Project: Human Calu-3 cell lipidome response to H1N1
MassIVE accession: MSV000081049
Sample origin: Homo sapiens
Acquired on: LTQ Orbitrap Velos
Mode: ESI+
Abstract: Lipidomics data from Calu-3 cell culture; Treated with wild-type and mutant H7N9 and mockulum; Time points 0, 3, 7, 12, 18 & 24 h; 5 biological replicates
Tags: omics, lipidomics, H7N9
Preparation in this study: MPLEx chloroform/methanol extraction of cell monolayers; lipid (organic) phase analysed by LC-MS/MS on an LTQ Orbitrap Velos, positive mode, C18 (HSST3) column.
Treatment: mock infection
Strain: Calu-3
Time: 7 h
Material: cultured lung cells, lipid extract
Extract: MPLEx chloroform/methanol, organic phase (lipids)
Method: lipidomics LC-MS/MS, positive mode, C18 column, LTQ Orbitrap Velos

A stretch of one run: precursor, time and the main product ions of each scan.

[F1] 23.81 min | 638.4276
184.0730 (20.00)
185.0754 (5.99)
313.2774 (3.11)
380.3151 (13.11)
394.0871 (6.41)
439.3870 (4.11)
471.1116 (3.90)
526.1806 (13.24)
527.1844 (26.83)
582.2426 (23.43)
583.2469 (100.00)

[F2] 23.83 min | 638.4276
380.4071 (3.27)
383.2515 (5.54)
527.2813 (3.95)
582.5582 (27.86)
583.3960 (100.00)

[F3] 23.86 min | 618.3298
143.9395 (3.83)
184.0729 (33.57)
194.1563 (4.42)
219.1716 (7.07)
319.1696 (17.69)
405.0009 (4.33)
417.2646 (4.44)
436.9604 (3.96)
545.8690 (4.28)
559.3429 (5.63)
562.2886 (12.28)
613.9528 (4.26)
618.3281 (100.00)

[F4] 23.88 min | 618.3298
214.2679 (40.79)
261.2529 (51.06)
314.2462 (33.52)
362.1747 (69.94)
378.1911 (22.32)
382.0055 (47.97)
385.0326 (32.36)
408.0610 (100.00)
493.1480 (66.79)
545.5777 (41.12)
558.3137 (40.85)
560.5272 (85.88)
573.0085 (57.33)
574.6010 (33.64)
591.0405 (50.42)
596.4630 (85.88)
600.4381 (43.21)
616.6725 (20.42)

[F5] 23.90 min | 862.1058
184.1295 (4.77)
198.0956 (100.00)
387.1097 (5.23)
506.7204 (4.01)
513.3666 (4.17)
579.4458 (3.52)
605.2795 (4.46)
606.3859 (3.83)
651.5701 (3.48)
676.8154 (7.28)
699.6328 (3.22)
705.7113 (3.91)
729.7114 (3.11)
738.3459 (3.58)
774.7487 (38.28)
775.6425 (17.55)
801.8877 (5.18)
802.6208 (17.26)
803.6105 (11.25)
806.3502 (3.24)
817.6296 (3.31)
819.4795 (5.12)
825.6902 (11.74)
843.8243 (60.79)
844.6959 (20.46)
845.8081 (8.18)
847.1376 (3.25)
849.7927 (3.50)

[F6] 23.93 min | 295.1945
85.0707 (3.48)
109.0506 (5.60)
113.0153 (3.71)
125.0860 (6.32)
151.1754 (6.69)
156.9384 (3.13)
161.1457 (5.91)
165.1445 (5.04)
169.0041 (3.32)
171.1528 (3.08)
175.0417 (5.14)
183.1431 (4.26)
197.2006 (8.92)
199.1903 (3.76)
207.0709 (36.95)
209.0809 (6.91)
217.2769 (4.61)
225.1576 (7.82)
233.2843 (3.97)
235.1543 (18.13)
239.2306 (10.65)
257.1692 (4.29)
259.3128 (11.56)
265.1422 (3.90)
277.2001 (100.00)
278.2268 (13.49)

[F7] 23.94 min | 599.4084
219.1741 (98.54)
220.1775 (100.00)
221.1805 (35.30)
344.1512 (3.54)

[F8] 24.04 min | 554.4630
196.9756 (16.27)
244.0122 (6.47)
297.0908 (12.31)
298.2179 (20.25)
299.0631 (49.29)
305.2222 (12.35)
312.0899 (18.01)
382.1773 (30.55)
407.2839 (5.16)
408.2510 (9.87)
412.3973 (7.97)
466.4557 (8.17)
470.3486 (21.25)
480.2740 (7.72)
482.4232 (7.58)
494.5440 (21.40)
510.9933 (11.96)
519.8227 (9.51)
526.2056 (13.77)
534.2858 (11.90)
536.5288 (100.00)
537.2309 (45.33)
538.2581 (8.61)
545.1816 (22.85)

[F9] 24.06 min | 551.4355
295.1360 (100.00)
533.3503 (7.59)

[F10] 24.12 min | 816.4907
184.0572 (33.45)
185.0571 (3.99)
503.4294 (4.57)
548.1384 (4.27)
560.3877 (4.98)
577.4314 (4.50)
582.0888 (4.36)
588.6185 (4.53)
597.3122 (4.80)
603.3147 (4.44)
612.2070 (4.27)
631.5524 (8.29)
632.3301 (5.37)
650.5754 (3.98)
718.7134 (5.86)
729.5988 (5.58)
731.5063 (4.97)
744.5295 (5.32)
753.5139 (6.35)
756.8320 (13.16)
757.6241 (72.36)
759.2983 (5.06)
772.5715 (14.76)
780.6685 (10.25)
781.3772 (5.04)
784.4850 (4.52)
798.6188 (100.00)
799.5477 (23.69)

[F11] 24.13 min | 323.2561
91.0545 (7.72)
95.0606 (8.09)
95.0857 (13.67)
97.1019 (7.06)
98.9842 (13.78)
108.0211 (5.24)
108.0977 (5.30)
109.1014 (16.48)
119.0439 (6.07)
119.0852 (8.36)
121.1013 (9.49)
123.1168 (18.66)
137.0475 (6.38)
137.1072 (6.69)
149.1319 (10.90)
155.0756 (6.41)
185.0270 (5.75)
263.7605 (6.46)
286.9939 (5.87)
305.1899 (9.42)
315.0569 (6.74)
323.2570 (100.00)

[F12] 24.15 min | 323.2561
107.9630 (2.49)
167.1497 (2.55)
211.0399 (24.34)
217.2605 (2.55)
225.2119 (12.04)
226.1613 (8.36)
238.0726 (2.31)
263.1053 (9.00)
280.9496 (3.76)
319.2939 (6.87)
321.1396 (12.33)
323.2535 (100.00)

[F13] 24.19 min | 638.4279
158.0902 (5.10)
184.0732 (28.12)
185.0763 (6.78)
224.7713 (4.42)
255.0720 (5.70)
291.7004 (5.39)
301.0619 (4.80)
353.0676 (4.77)
353.1878 (16.54)
394.0904 (7.34)
449.2613 (7.00)
462.3801 (5.22)
470.1231 (4.86)
525.1763 (17.00)
526.1804 (31.96)
541.1772 (5.40)
581.2379 (8.87)
582.2405 (100.00)
604.7550 (5.61)

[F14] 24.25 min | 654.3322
207.0271 (15.68)
209.0663 (11.01)
283.2841 (21.71)
296.2970 (18.32)
314.2721 (19.58)
397.2341 (40.10)
398.3011 (66.75)
414.2039 (15.18)
414.9758 (15.23)
425.2282 (12.79)
427.2432 (10.98)
430.3035 (14.94)
466.3877 (10.10)
486.3323 (16.04)
550.0909 (18.63)
552.0670 (10.43)
568.6172 (22.34)
570.3231 (9.72)
572.1945 (12.18)
591.2931 (25.45)
595.3538 (23.62)
598.4019 (25.49)
610.3457 (21.91)
628.4342 (22.09)
635.9776 (37.44)
637.1598 (23.80)
637.8940 (13.45)
645.0617 (100.00)

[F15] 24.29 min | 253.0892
59.0540 (23.79)
99.0513 (3.25)
111.0123 (3.78)
123.0154 (4.41)
127.1613 (3.80)
135.1091 (3.20)
157.0740 (3.84)
165.1333 (5.55)
169.0315 (7.71)
170.0281 (3.46)
171.1394 (4.19)
175.0419 (21.19)
176.9120 (11.10)
179.1476 (12.07)
192.9544 (46.56)
195.0276 (68.07)
196.1592 (4.04)
197.1480 (11.30)
207.1772 (16.38)
209.1032 (4.25)
210.0912 (4.98)
211.0564 (76.86)
212.1433 (4.74)
217.1815 (22.22)
221.2352 (3.51)
225.2034 (7.92)
235.1251 (100.00)
236.1726 (11.24)

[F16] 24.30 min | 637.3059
184.0731 (25.05)
185.0767 (3.12)
393.0863 (6.85)
525.1794 (22.34)
581.2418 (100.00)
637.3006 (25.27)

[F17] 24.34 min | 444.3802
105.0955 (9.44)
164.9135 (9.00)
244.1667 (15.22)
245.1411 (9.22)
253.1011 (14.49)
283.2313 (7.74)
311.3098 (17.90)
323.3067 (28.34)
332.1557 (7.62)
341.0030 (31.64)
358.1993 (19.62)
366.3880 (14.38)
367.3323 (9.97)
368.9153 (9.64)
372.2380 (8.37)
381.1671 (9.83)
382.4008 (8.99)
384.1111 (19.96)
385.2296 (32.71)
389.1174 (15.97)
398.1541 (12.72)
400.4212 (8.12)
402.2188 (15.65)
409.4365 (11.32)
425.4849 (10.69)
426.5250 (100.00)
427.2951 (83.92)
428.0540 (25.49)

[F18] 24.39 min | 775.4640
100.0756 (4.14)
128.0706 (21.45)
129.0737 (6.60)
184.0730 (100.00)
185.0762 (11.19)
210.1483 (6.12)
211.1523 (5.06)
648.0530 (3.58)

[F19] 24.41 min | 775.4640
184.0173 (49.27)
184.9671 (19.35)
210.0861 (100.00)
211.1551 (85.24)
290.8608 (10.16)
373.3005 (6.11)
387.4574 (7.67)
463.1222 (5.83)
490.3597 (9.63)
510.7038 (6.49)
517.2876 (7.23)
535.7320 (6.99)
563.4459 (9.57)
629.7197 (5.48)
638.7246 (7.02)
644.5385 (5.92)
677.3940 (7.17)
690.1981 (6.18)
698.4399 (18.20)
715.3040 (14.88)
716.3685 (8.95)
717.0200 (8.00)
732.1924 (11.27)
739.5100 (5.60)
748.8921 (9.91)
753.3058 (5.78)
757.5841 (82.87)
758.8229 (8.84)

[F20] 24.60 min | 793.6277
184.0715 (21.02)
399.2883 (8.99)
489.2837 (9.48)
510.9998 (11.95)
574.4080 (16.72)
607.5576 (14.22)
621.2796 (9.72)
638.4531 (10.39)
647.5780 (14.07)
654.3293 (14.79)
663.3889 (9.41)
666.4591 (18.51)
669.5532 (32.66)
695.6467 (66.71)
696.9562 (8.95)
711.3564 (16.10)
714.5315 (24.60)
715.5118 (9.70)
731.4446 (9.77)
734.4735 (55.05)
739.5259 (9.28)
740.2411 (13.25)
749.7772 (16.68)
750.4736 (32.69)
756.6698 (11.14)
761.6063 (16.07)
775.5945 (100.00)
776.6136 (25.35)

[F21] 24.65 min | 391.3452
115.0606 (7.69)
119.0746 (3.35)
131.0289 (24.74)
133.0170 (9.45)
149.0631 (48.54)
167.1008 (42.38)
225.2448 (6.55)
281.2927 (28.17)
299.2419 (81.64)
317.3799 (13.22)
343.3743 (7.95)
355.2599 (7.57)
373.3062 (100.00)

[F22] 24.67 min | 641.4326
236.9999 (10.00)
271.0112 (14.19)
300.8002 (11.06)
311.2813 (13.64)
313.2421 (19.53)
353.3983 (10.32)
451.2985 (16.37)
454.3494 (14.81)
455.4030 (28.18)
468.4478 (10.03)
475.3734 (10.74)
483.0107 (15.62)
491.2833 (18.59)
500.5880 (38.37)
517.5433 (11.46)
518.4523 (44.88)
521.1760 (16.52)
530.2697 (14.43)
546.3942 (14.80)
553.2455 (12.40)
582.4363 (29.03)
584.6541 (38.70)
585.3767 (100.00)
597.5830 (10.76)
599.5195 (21.60)
605.2852 (24.45)
609.5126 (20.60)
623.5228 (22.09)

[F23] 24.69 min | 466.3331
294.3206 (3.48)
312.3361 (30.25)
448.3497 (100.00)
449.3867 (11.00)

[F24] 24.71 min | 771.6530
184.1769 (45.28)
371.2315 (14.43)
503.0186 (10.08)
511.3160 (10.32)
512.4733 (8.80)
535.3463 (13.77)
564.5812 (32.37)
599.4628 (13.01)
602.0311 (8.70)
669.3834 (8.86)
673.7345 (8.65)
674.5348 (11.89)
681.3610 (9.10)
682.2256 (9.10)
683.4380 (13.89)
693.4553 (10.26)
697.7540 (8.39)
710.6603 (8.71)
711.5690 (35.32)
712.5532 (100.00)
713.4417 (16.84)
715.2660 (20.39)
729.6200 (10.91)
738.4375 (15.81)
739.4116 (20.38)
753.5936 (60.90)
754.4681 (9.35)
763.0419 (27.53)

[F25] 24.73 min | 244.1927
181.1249 (3.43)
198.2036 (7.31)
209.0771 (14.56)
216.1227 (3.84)
226.1552 (17.98)
227.1251 (100.00)

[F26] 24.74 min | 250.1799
95.0493 (2.82)
152.0633 (1.00)
153.0699 (7.05)
164.9204 (1.77)
175.0144 (2.11)
223.9767 (9.77)
227.9261 (2.06)
232.0748 (3.05)
233.0360 (5.91)
241.9875 (30.49)
250.1777 (100.00)

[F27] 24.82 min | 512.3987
104.0742 (27.98)
184.0557 (9.94)
185.0713 (10.54)
283.1581 (8.42)
291.2099 (6.96)
327.2567 (22.65)
348.1927 (7.45)
371.3063 (7.92)
396.4395 (10.81)
402.4711 (6.92)
410.0959 (7.40)
427.0100 (9.67)
434.0709 (16.67)
435.4047 (14.80)
440.2864 (13.20)
450.3587 (37.80)
451.3925 (100.00)
452.6998 (21.10)
453.5258 (21.85)
454.3094 (9.57)
468.5686 (7.13)
469.4165 (12.72)
476.8312 (8.90)
480.1987 (13.98)
483.7108 (11.75)
494.4047 (85.91)
495.4816 (31.74)
503.3858 (8.51)

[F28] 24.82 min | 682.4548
104.1054 (3.29)
133.0854 (4.79)
184.0731 (31.13)
210.1487 (6.20)
234.7484 (3.47)
275.2241 (3.70)
349.6649 (3.70)
353.1860 (29.00)
516.0819 (3.27)
525.2186 (5.81)
581.2806 (41.28)
637.3417 (100.00)

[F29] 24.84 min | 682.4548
184.0626 (12.39)
254.0400 (9.50)
317.9623 (7.77)
323.3170 (9.61)
411.1998 (7.81)
412.4416 (8.11)
414.4507 (7.87)
455.4579 (7.65)
470.3655 (7.46)
479.3237 (8.34)
522.3760 (9.81)
532.4092 (7.74)
540.5399 (10.23)
542.2997 (8.31)
553.4980 (7.81)
567.7045 (7.70)
576.3771 (7.97)
583.8094 (7.71)
602.7526 (11.24)
621.6047 (16.82)
623.3199 (23.66)
624.7285 (8.43)
626.2694 (13.64)
637.4269 (100.00)
650.3336 (21.93)
664.0056 (38.73)
665.3978 (18.84)
667.8217 (17.94)

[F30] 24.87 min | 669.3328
165.0309 (6.42)
195.0415 (100.00)
307.1091 (4.64)
363.1717 (13.00)
501.1437 (3.65)
557.2054 (33.57)
613.2679 (25.00)
669.3290 (5.11)

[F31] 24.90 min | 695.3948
184.0731 (19.43)
185.0757 (3.24)
353.1877 (17.24)
506.3499 (5.69)
525.2144 (5.17)
581.2773 (37.28)
637.3408 (100.00)
695.3911 (8.92)

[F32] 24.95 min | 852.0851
184.0743 (3.50)
567.2845 (3.30)
568.3323 (6.21)
632.3121 (3.21)
634.2744 (4.35)
667.6649 (5.83)
696.3291 (3.61)
711.5206 (3.75)
748.5461 (3.66)
749.5282 (8.68)
753.5449 (6.32)
754.5602 (6.83)
763.4969 (5.18)
764.5737 (16.65)
765.4623 (6.09)
766.3713 (3.36)
789.6593 (3.98)
790.7047 (4.53)
791.3989 (5.82)
792.5912 (32.47)
793.6038 (63.57)
808.3870 (3.63)
809.5925 (8.49)
817.0702 (4.89)
830.2831 (4.02)
833.7067 (31.42)
834.9963 (100.00)
835.6204 (6.58)

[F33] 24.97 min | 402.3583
149.0330 (3.21)
174.0770 (32.31)
175.0721 (5.68)
247.2063 (4.42)
269.2694 (100.00)
338.0797 (4.16)
342.0469 (3.48)
344.3218 (3.96)
347.1539 (6.46)
355.1957 (3.74)
384.4152 (19.51)
390.0036 (5.18)
400.2545 (3.61)

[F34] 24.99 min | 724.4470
117.0898 (6.14)
133.0856 (7.54)
146.9817 (11.43)
184.0729 (100.00)
185.0775 (7.34)
186.0817 (7.28)
189.0973 (7.28)
249.8282 (6.08)
260.3000 (5.37)
323.7660 (5.18)
326.8647 (6.85)
327.1742 (10.17)
353.1873 (18.29)
355.3141 (5.63)
361.2759 (8.62)
451.6917 (5.79)
457.5162 (5.40)
481.7954 (5.53)
581.2795 (31.69)
622.4608 (5.71)
637.3403 (96.88)
681.3213 (6.17)
720.0646 (5.87)

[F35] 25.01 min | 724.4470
238.1978 (18.18)
398.2740 (26.41)
423.4001 (17.65)
457.7154 (18.41)
489.3494 (16.99)
533.7329 (30.51)
534.4183 (19.01)
578.0518 (22.93)
600.5215 (26.89)
604.7196 (18.87)
625.5831 (44.35)
626.3383 (22.92)
637.4722 (95.73)
652.1823 (17.09)
664.3429 (48.28)
665.4548 (31.66)
666.4297 (76.52)
668.4856 (18.10)
678.6721 (22.14)
679.6177 (24.38)
681.4719 (30.10)
691.5095 (29.60)
697.0300 (19.51)
705.7748 (100.00)
706.7306 (96.35)
707.6157 (59.16)
714.4335 (24.62)
722.2568 (19.85)

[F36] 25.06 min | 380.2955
212.0625 (4.13)
268.1765 (100.00)
324.1873 (61.53)
362.1484 (3.65)

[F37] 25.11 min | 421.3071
155.0187 (8.72)
205.1862 (3.89)
219.2057 (5.53)
263.2119 (3.39)
271.2970 (3.48)
273.2589 (3.56)
295.1364 (6.80)
301.2670 (8.62)
305.3638 (3.31)
321.3701 (3.13)
338.9837 (3.46)
359.3739 (5.39)
361.1855 (48.54)
362.2639 (7.09)
365.2667 (3.43)
375.4503 (6.93)
377.0048 (4.89)
379.2060 (3.61)
385.2218 (10.77)
403.3013 (100.00)
404.3315 (8.43)

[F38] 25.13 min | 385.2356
93.0845 (1.09)
167.2063 (0.70)
245.2126 (1.98)
247.1905 (2.51)
253.1365 (2.13)
255.1371 (0.74)
275.1327 (0.70)
279.1113 (2.96)
281.1406 (1.29)
287.2003 (4.17)
293.7908 (0.81)
302.9613 (3.54)
304.2453 (1.83)
311.0243 (2.07)
315.2397 (3.66)
322.9351 (1.45)
326.8763 (0.59)
329.1665 (2.08)
341.0112 (1.04)
342.9885 (1.43)
357.4019 (1.57)
367.0625 (11.40)
368.4174 (2.68)
370.2856 (0.93)
377.0767 (1.46)
385.2301 (100.00)

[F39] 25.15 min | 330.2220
210.2386 (3.57)
251.0565 (3.27)
252.0791 (4.43)
253.0342 (4.48)
254.0872 (8.72)
270.1769 (20.65)
272.2124 (3.13)
288.2370 (6.35)
298.3542 (5.53)
312.2579 (100.00)
313.1733 (14.49)

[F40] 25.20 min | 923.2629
315.0565 (3.03)
477.0650 (34.72)
493.0961 (100.00)
511.1058 (8.29)
923.2625 (40.94)

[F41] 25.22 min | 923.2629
477.0926 (12.24)
493.1305 (100.00)

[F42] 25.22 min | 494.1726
92.0583 (3.94)
104.1070 (10.16)
176.0539 (4.33)
184.0726 (13.04)
244.9090 (4.38)
268.1514 (5.28)
300.7069 (4.81)
316.0587 (6.64)
316.1584 (4.04)
316.7072 (4.50)
384.0747 (4.71)
390.3969 (4.64)
439.0314 (6.08)
478.0673 (88.65)
479.0630 (100.00)

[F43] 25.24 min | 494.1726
181.0019 (5.95)
184.0547 (4.96)
191.1025 (8.92)
200.1233 (3.84)
210.9890 (5.79)
242.2663 (4.02)
339.3539 (24.26)
340.3912 (8.18)
392.1646 (5.22)
393.2706 (4.92)
407.3152 (16.83)
409.0044 (5.23)
416.1400 (5.93)
418.3480 (8.11)
433.4983 (7.27)
434.1856 (8.39)
436.2059 (6.04)
438.2993 (7.35)
447.3956 (4.75)
450.3599 (9.42)
455.0949 (3.95)
456.2396 (4.09)
467.3080 (15.89)
475.4352 (100.00)
476.3794 (28.71)
477.5194 (16.58)
478.4087 (27.65)
479.0680 (9.11)

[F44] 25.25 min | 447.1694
141.0873 (3.81)
176.9722 (3.09)
215.0561 (5.12)
222.9875 (7.27)
241.0157 (3.44)
258.9815 (10.45)
279.0490 (13.34)
307.1463 (4.03)
335.0396 (33.75)
342.9732 (3.99)
391.0836 (100.00)
429.2132 (14.76)
430.1978 (4.84)
431.0831 (81.87)

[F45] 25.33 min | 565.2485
215.0509 (6.19)
241.0910 (5.36)
271.1454 (12.18)
279.0456 (9.51)
335.1438 (24.01)
377.0550 (3.47)
453.1067 (12.66)
509.1581 (100.00)
509.8145 (6.13)
547.3233 (4.50)

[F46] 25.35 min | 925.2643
226.9715 (3.47)
301.0237 (10.97)
306.9380 (7.20)
317.0194 (3.82)
317.0547 (9.29)
335.0310 (6.21)
335.0626 (4.93)
359.0802 (3.23)
385.0809 (5.63)
415.1426 (3.05)
439.0319 (6.98)
477.0650 (7.71)
478.0673 (11.08)
479.0629 (100.00)
493.0969 (6.39)
494.1008 (9.06)
495.0943 (87.06)
497.0740 (5.44)
513.1053 (6.51)
925.2621 (5.63)

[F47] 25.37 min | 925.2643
479.0979 (13.78)
493.1063 (19.86)
494.0905 (22.95)
495.1047 (100.00)
673.1082 (3.34)

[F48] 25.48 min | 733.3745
184.0435 (100.00)
465.1532 (4.97)
505.2629 (6.87)
525.2247 (4.45)
539.3445 (3.05)
547.4122 (15.12)
573.4767 (4.00)
609.4445 (6.21)
615.1566 (3.60)
617.3070 (3.31)
631.1525 (3.85)
645.3301 (3.40)
648.3434 (3.09)
649.2732 (4.39)
673.4418 (5.43)
674.5713 (8.02)
675.2867 (5.65)
676.3600 (13.95)
677.5055 (4.02)
700.6531 (8.03)
701.4401 (3.70)
702.6331 (9.13)
714.5422 (15.40)
715.4218 (19.10)

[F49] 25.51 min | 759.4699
183.9682 (11.25)
217.1424 (9.80)
219.0655 (20.84)
468.2324 (29.81)
504.1776 (3.30)
524.2726 (100.00)
574.1550 (4.75)
628.8809 (3.74)
630.2003 (71.19)
685.8043 (3.07)
686.4413 (15.22)
700.5653 (3.07)
741.4060 (5.68)
742.4185 (13.51)

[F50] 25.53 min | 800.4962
184.0818 (100.00)
364.1339 (6.36)
406.1853 (6.54)
419.2585 (14.48)
437.4826 (8.40)
519.4329 (9.74)
523.4383 (7.68)
554.2623 (6.10)
560.2875 (12.53)
582.3207 (13.74)
593.6724 (15.68)
617.6348 (6.00)
646.3728 (10.45)
647.0471 (10.44)
659.5725 (22.01)
699.2914 (6.59)
702.6663 (7.19)
713.3080 (7.64)
715.4828 (6.69)
740.3435 (12.27)
741.6608 (44.97)
768.5400 (9.01)
770.5131 (8.92)
771.1382 (11.13)
772.7347 (6.26)
782.6676 (88.41)
783.5474 (23.22)
791.7025 (7.74)

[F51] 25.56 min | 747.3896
184.0187 (100.00)
547.4667 (4.01)
687.5474 (6.12)
728.6404 (4.12)
729.6337 (4.68)
